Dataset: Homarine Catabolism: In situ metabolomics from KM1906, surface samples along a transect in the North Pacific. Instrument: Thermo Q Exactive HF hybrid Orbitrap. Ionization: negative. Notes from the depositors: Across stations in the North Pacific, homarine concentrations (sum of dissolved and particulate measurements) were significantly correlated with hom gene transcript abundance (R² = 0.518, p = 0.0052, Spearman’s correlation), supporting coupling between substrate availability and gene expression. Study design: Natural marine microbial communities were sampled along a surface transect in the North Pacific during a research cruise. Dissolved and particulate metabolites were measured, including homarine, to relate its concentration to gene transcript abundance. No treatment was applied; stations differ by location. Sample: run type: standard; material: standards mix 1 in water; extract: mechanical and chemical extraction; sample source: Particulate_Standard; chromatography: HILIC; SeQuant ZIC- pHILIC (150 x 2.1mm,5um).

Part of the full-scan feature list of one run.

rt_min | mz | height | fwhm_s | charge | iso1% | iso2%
20.11 | 227.058 | 1.1e5 | 21 | - | - | -
20.11 | 115.003 | 5.8e4 | 17 | - | - | -
20.12 | 264.943 | 5.4e4 | 15 | - | - | -
20.12 | 151.039 | 4.5e4 | 6 | - | - | -
20.15 | 61.027 | 4.6e4 | 6 | - | - | -
20.17 | 178.062 | 8.4e4 | 25 | - | - | -
20.17 | 311.169 | 4.4e4 | 6 | - | - | -
20.18 | 78.918 | 6.9e4 | 73 | - | - | -
20.18 | 135.056 | 5.2e4 | 5 | - | - | -
20.20 | 90.009 | 1.4e5 | 6 | - | - | -
20.20 | 108.039 | 5.2e4 | 10 | - | - | -
20.21 | 103.039 | 5.8e4 | 18 | - | - | -
20.23 | 80.011 | 6.5e4 | 38 | - | - | -
20.23 | 165.019 | 5.6e4 | 21 | - | - | -
20.24 | 135.035 | 6.3e4 | 21 | - | - | -
20.26 | 195.947 | 7.7e4 | 9 | - | - | -
20.26 | 188.954 | 7.4e4 | 19 | - | - | -
20.26 | 164.939 | 6.5e4 | 34 | - | - | -
20.27 | 283.630 | 5.7e4 | 16 | - | - | -
20.29 | 166.952 | 4.3e4 | 6 | - | - | -
20.29 | 129.030 | 3.3e4 | 5 | - | - | -
20.30 | 127.050 | 9.1e4 | 12 | - | - | -
20.32 | 136.979 | 6.2e4 | 43 | - | - | -
20.32 | 123.952 | 4.6e4 | 24 | - | - | -
20.32 | 63.961 | 4.6e4 | 7 | - | - | -
20.33 | 156.000 | 1.4e5 | 26 | - | - | -
20.33 | 227.016 | 1.0e5 | 43 | - | - | -
20.33 | 72.008 | 6.5e4 | 31 | - | - | -
20.33 | 100.039 | 6.1e4 | 14 | - | - | -
20.33 | 123.901 | 3.5e4 | 5 | - | - | -
20.35 | 201.078 | 7.0e4 | 10 | - | - | -
20.35 | 185.083 | 5.1e4 | 5 | - | - | -
20.37 | 258.921 | 7.9e4 | 21 | - | - | -
20.37 | 120.019 | 5.5e4 | 13 | - | - | -
20.37 | 151.039 | 5.1e4 | 15 | - | - | -
20.37 | 146.024 | 4.8e4 | 5 | - | - | -
20.37 | 87.019 | 4.2e4 | 10 | - | - | -
20.40 | 61.037 | 5.1e4 | 13 | - | - | -
20.41 | 191.057 | 8.0e4 | 11 | - | - | -
20.43 | 86.024 | 3.0e5 | 7 | - | - | -
